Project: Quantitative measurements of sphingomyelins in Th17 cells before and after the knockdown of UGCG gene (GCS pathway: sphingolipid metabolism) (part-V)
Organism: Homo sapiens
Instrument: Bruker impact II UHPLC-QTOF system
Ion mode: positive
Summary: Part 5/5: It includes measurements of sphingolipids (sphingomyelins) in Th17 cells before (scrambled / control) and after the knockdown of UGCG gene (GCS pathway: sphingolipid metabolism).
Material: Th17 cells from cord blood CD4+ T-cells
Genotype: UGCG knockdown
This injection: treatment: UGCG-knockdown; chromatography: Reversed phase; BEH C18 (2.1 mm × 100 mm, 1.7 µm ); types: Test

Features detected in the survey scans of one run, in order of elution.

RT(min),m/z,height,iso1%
3.60,466.406,6.8e2,-
3.61,385.375,4.3e3,-
3.61,278.243,1.8e3,-
3.61,457.325,1.3e3,38
3.62,473.299,2.6e3,37
3.62,282.276,2.0e3,33
3.62,411.248,1.4e3,-
3.62,318.183,1.1e3,-
3.62,667.475,3.8e3,73
3.62,355.066,2.0e3,36
3.62,359.208,1.9e3,-
3.62,375.203,1.3e3,-
3.62,361.207,1.0e3,-
3.62,294.237,1.0e3,-
3.62,377.202,6.8e2,-
3.63,680.445,2.8e3,35
3.63,636.419,1.4e3,43
3.63,670.505,1.1e3,-
3.63,351.247,8.4e2,-
3.63,577.443,7.9e2,67
3.64,424.278,4.9e3,34
3.64,623.448,4.7e3,59
3.64,645.462,4.1e3,81
3.64,398.245,1.9e3,35
3.64,435.364,1.7e3,46
3.64,408.305,1.5e3,-
3.64,367.221,1.3e3,-
3.64,360.289,1.2e3,-
3.64,700.447,1.1e3,-
3.64,342.278,9.8e2,-
3.64,480.385,7.3e2,-
3.65,417.333,1.5e3,-
3.65,382.271,1.4e3,-
3.66,445.116,2.1e3,46
3.66,636.456,1.6e3,46
3.66,1047.547,9.5e2,66
3.66,363.274,9.3e2,-
3.67,428.266,8.9e2,45
3.67,704.481,7.7e2,-
3.67,464.309,6.9e2,-
